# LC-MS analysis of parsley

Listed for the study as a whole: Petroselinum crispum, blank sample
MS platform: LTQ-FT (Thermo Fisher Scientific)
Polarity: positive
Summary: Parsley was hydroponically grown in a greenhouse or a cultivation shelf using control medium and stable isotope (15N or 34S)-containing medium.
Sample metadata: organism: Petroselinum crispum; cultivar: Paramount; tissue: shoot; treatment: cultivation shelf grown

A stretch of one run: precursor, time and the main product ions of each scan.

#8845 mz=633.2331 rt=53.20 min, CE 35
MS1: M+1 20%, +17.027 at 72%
strong (>30%): 597.494 615.342
medium (5-30%): 485.374 596.814 614.567

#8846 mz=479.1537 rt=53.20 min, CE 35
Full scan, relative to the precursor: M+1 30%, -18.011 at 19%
strong (>30%): 231.179 317.138 331.310 347.273 449.243 461.362
medium (5-30%): 174.879 217.182 313.014 390.418 392.740 409.377 416.706 425.047 432.000 434.240 435.297 443.156 443.972 453.545 460.130 464.482 470.369
weak (<5%): 213.864 301.092 325.184 339.188 388.104 394.697 411.938 414.980 433.213 447.036 450.439 451.100 462.451

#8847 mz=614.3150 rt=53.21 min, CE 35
strong (>30%): 467.366 595.362 596.397
medium (5-30%): 365.369 437.334 438.187 449.291 569.394 570.393 577.715 578.582 581.619 597.244
weak (<5%): 283.211 308.035 366.404 450.464 478.319 485.340 517.554 541.214 551.460 583.191

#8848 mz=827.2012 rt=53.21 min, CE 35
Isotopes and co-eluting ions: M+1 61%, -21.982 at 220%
strong (>30%): 301.164 549.137
medium (5-30%): 271.113 463.097 505.225 519.146 579.325
weak (<5%): 681.258 741.276 808.614 809.573 815.472

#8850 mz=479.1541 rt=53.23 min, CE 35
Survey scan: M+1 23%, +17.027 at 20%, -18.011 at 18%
strong (>30%): 231.118 317.296 331.280 347.153 449.171 461.242
medium (5-30%): 175.070 212.971 434.222 435.247 443.043 457.037 460.327 462.342 469.947
weak (<5%): 166.996 214.036 247.076 252.778 271.211 289.150 298.970 313.381 328.275 345.226 394.845 433.243 443.957 450.199 451.293

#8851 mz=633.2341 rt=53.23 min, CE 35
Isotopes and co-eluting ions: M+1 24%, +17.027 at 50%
strong (>30%): 597.340 615.345
medium (5-30%): 485.282 614.498
weak (<5%): 486.471 600.350 601.506

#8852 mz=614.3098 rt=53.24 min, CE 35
strong (>30%): 467.344 569.461 595.378 596.302
medium (5-30%): 289.112 364.265 434.500 437.175 438.412 449.415 480.187 539.217 546.891 551.515 570.425 577.491 578.425 586.591
weak (<5%): 283.295 308.200 348.177 385.139 547.550 552.250 576.710 581.276 597.407

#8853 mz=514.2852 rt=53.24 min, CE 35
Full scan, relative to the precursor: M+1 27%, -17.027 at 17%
strong (>30%): 203.112 470.452 496.235
medium (5-30%): 254.988 342.298 364.651 366.306 381.167 385.381 388.815 396.149 397.964 426.508 427.793 429.327 438.290 442.360 446.465 452.982 464.805 468.264 469.452 471.464 473.141 478.447 482.107 485.134 486.345 497.200 505.730 508.285
weak (<5%): 244.159 400.887 403.296 416.325 458.151

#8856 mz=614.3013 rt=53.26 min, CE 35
strong (>30%): 437.266 467.366 569.468 595.322 596.441
medium (5-30%): 348.335 365.392 432.267 438.302 449.350 480.262 527.729 551.525 552.426 570.552 577.196 578.441
weak (<5%): 289.176 347.418 366.279 427.197 464.390 466.730 485.194 489.326 539.505 554.348 573.024 580.874 604.544

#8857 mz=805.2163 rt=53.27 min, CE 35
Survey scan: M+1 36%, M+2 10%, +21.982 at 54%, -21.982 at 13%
strong (>30%): 271.074 519.175 520.199
medium (5-30%): 272.105 557.160 558.431 787.368 788.280
weak (<5%): 475.071 539.280

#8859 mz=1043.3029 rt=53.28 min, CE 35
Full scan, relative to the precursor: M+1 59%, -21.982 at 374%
strong (>30%): 519.214 797.263
medium (5-30%): 475.268 499.238 517.211 775.142 796.636 999.410 1025.057
weak (<5%): 433.260 747.117 765.290 795.129 900.226 920.830 955.819 998.533

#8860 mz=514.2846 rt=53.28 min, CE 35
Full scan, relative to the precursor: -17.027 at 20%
strong (>30%): 496.049
medium (5-30%): 183.074 202.941 312.363 340.381 357.697 364.286 385.000 388.822 421.463 422.845 423.715 425.477 431.949 438.486 452.287 464.268 470.348 471.026 477.447 478.554 482.114 484.230 491.906 494.057 496.858 500.289 505.092
weak (<5%): 244.981 393.402 422.166 432.959 468.364 483.184 486.272 489.386

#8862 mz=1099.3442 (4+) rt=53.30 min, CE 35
strong (>30%): 1053.506 1133.102 1167.978 1185.417 1191.582 1235.094 1235.823 1277.949 1278.708 1327.685 1364.632 1365.510 1407.767
medium (5-30%): 563.496 691.705 818.509 822.476 893.821 917.937 966.566 980.555 981.704 1015.357 1055.283 1072.058 1072.918 1139.147 1139.914 1158.487 1162.485 1169.032 1186.342 1226.934 1227.796 1272.352 1326.842

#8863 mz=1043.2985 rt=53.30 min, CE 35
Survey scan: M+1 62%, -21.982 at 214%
strong (>30%): 519.206 797.180
medium (5-30%): 475.265 765.137 957.316 999.548 1024.491 1025.380
weak (<5%): 379.325 433.117 499.222 517.281 527.160 561.035 711.058 775.635 863.141 900.638

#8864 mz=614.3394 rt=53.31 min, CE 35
strong (>30%): 437.214 467.277 595.341 596.372
medium (5-30%): 289.250 348.397 364.429 438.232 449.287 480.223 569.489 570.403 577.276 578.537
weak (<5%): 271.126 308.090 365.280 366.352 479.260 502.090 539.322 551.606 552.393 573.310 584.481 586.474 597.508

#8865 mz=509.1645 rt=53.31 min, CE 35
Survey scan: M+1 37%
strong (>30%): 244.150 262.151 362.067 463.246 464.321 491.390 492.257
medium (5-30%): 231.191 243.252 261.033 272.085 339.058 363.267 447.778 448.547 450.067 456.180 465.457 466.529 473.136 474.020 478.412 482.558
weak (<5%): 160.068 265.252 288.113 309.260 314.181 329.396 342.931 387.350 396.372 409.167 451.763 484.961 501.369

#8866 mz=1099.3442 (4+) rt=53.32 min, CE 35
strong (>30%): 1053.217 1167.903 1185.706 1191.687 1235.588 1278.144 1364.994 1407.625
medium (5-30%): 563.827 691.682 786.594 822.606 823.491 893.703 966.572 972.107 980.687 1044.376 1055.284 1061.597 1063.040 1072.539 1086.631 1133.317 1168.701 1180.641 1219.847 1226.929 1227.602 1327.262 1327.936 1375.085 1584.971
weak (<5%): 877.608 1016.222 1523.440

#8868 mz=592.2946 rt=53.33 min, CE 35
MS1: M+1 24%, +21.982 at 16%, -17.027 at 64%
strong (>30%): 201.220 219.149 411.215 560.188 573.375 574.460
medium (5-30%): 191.135 203.192 237.236 281.352 291.192 301.081 302.346 320.882 331.249 338.651 375.292 415.264 416.254 422.166 427.171 442.174 479.298 509.337 516.254 526.205 531.636 536.471 546.445 547.401 548.458 556.379 566.701 575.367 582.625 583.973

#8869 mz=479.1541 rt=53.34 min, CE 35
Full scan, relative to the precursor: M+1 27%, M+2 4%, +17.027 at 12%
strong (>30%): 232.041 331.236 462.318
medium (5-30%): 231.150 271.003 315.250 317.075 318.386 332.224 333.261 347.347 348.161 369.344 435.003 435.766 436.522 437.505 444.198 449.120 450.175 461.306 463.360
weak (<5%): 268.302 313.320 314.337 376.284 397.912 452.302 464.392

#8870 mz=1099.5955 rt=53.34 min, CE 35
strong (>30%): 822.573 893.614 1047.436 1053.236 1072.026
medium (5-30%): 417.728 445.689 547.501 563.253 587.290 593.556 674.053 691.756 692.392 705.549 789.566 818.681 823.648 837.018 894.657 909.168 923.501 937.471 966.892 972.214 980.625 981.582 989.219 992.507 1015.319 1016.007 1034.879 1054.080 1055.490 1056.898 1072.854

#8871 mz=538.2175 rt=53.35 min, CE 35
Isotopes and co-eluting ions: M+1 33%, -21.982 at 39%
strong (>30%): 506.293
medium (5-30%): 373.104 520.390
weak (<5%): 341.324 465.351

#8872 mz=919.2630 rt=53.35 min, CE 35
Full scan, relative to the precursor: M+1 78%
strong (>30%): 271.067 519.508 611.490 738.910 860.622 888.799 889.413 898.594 900.537 901.207 902.080
medium (5-30%): 322.352 421.192 432.733 487.249 503.502 520.316 521.771 534.010 554.465 618.552 652.297 707.502 710.315 754.341 756.652 757.692 779.589 805.102 833.302 861.727 862.866 874.676 879.587 882.227 883.448

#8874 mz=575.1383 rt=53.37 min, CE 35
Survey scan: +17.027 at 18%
strong (>30%): 556.375 557.279
medium (5-30%): 249.037 315.348 316.953 327.261 337.414 365.227 380.466 386.032 392.197 395.311 398.920 400.362 402.288 409.477 410.721 412.751 413.453 421.351 436.165 443.286 450.784 476.403 489.206 501.903 508.912 512.587 515.262 527.553 530.706 531.563 539.474 542.273 546.665 547.355

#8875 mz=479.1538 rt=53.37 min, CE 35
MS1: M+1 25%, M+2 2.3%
strong (>30%): 232.132 315.117 331.221 347.094 435.319 449.044 450.030 462.389
medium (5-30%): 231.096 297.275 313.019 317.058 327.286 332.242 340.238 348.064 408.747 421.202 434.230 436.239 437.326 443.484 444.306 447.711 452.280 461.512 463.351
weak (<5%): 268.220 272.146 287.342 289.250 307.208 360.084 379.404 397.231

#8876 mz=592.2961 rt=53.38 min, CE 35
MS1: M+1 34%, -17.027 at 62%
strong (>30%): 201.177 219.112 411.199 547.292 560.223 573.269 574.268
medium (5-30%): 177.170 237.234 285.109 308.124 320.925 333.335 339.358 347.331 371.231 410.361 415.419 416.178 430.183 437.351 439.461 477.569 488.319 494.678 500.925 502.099 530.873 531.821 534.042 535.287 545.945 548.717 555.826 564.870 575.254

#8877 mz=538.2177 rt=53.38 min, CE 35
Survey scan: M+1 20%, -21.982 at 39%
strong (>30%): 506.235
medium (5-30%): 373.156 465.309 520.307
weak (<5%): 341.070 510.279

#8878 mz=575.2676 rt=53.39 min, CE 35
strong (>30%): 411.130 556.716 557.454
medium (5-30%): 255.131 278.156 278.940 298.310 302.899 327.071 339.261 357.102 359.125 393.081 409.110 412.297 413.176 424.350 438.384 463.446 479.399 499.457 508.103 510.273 514.223 515.295 518.426 529.324 530.358 531.160 532.446 538.732 539.429 544.995 546.327 558.469 567.076

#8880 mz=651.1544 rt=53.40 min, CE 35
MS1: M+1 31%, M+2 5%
strong (>30%): 271.038 519.135
medium (5-30%): 433.177 565.205
weak (<5%): 475.185

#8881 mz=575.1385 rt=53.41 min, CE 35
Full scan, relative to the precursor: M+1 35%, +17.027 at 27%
strong (>30%): 556.231 557.264
medium (5-30%): 231.249 257.081 287.281 308.202 327.390 348.411 349.190 363.125 391.366 393.015 395.037 400.452 401.748 411.282 412.946 418.371 424.502 427.343 453.059 485.050 487.415 489.089 501.381 510.167 513.457 520.352 529.301 530.673 538.156 539.309 543.485 553.594 565.530 566.335

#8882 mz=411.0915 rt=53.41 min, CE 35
strong (>30%): 162.995
medium (5-30%): 144.946 181.019 307.104 393.180
weak (<5%): 392.472
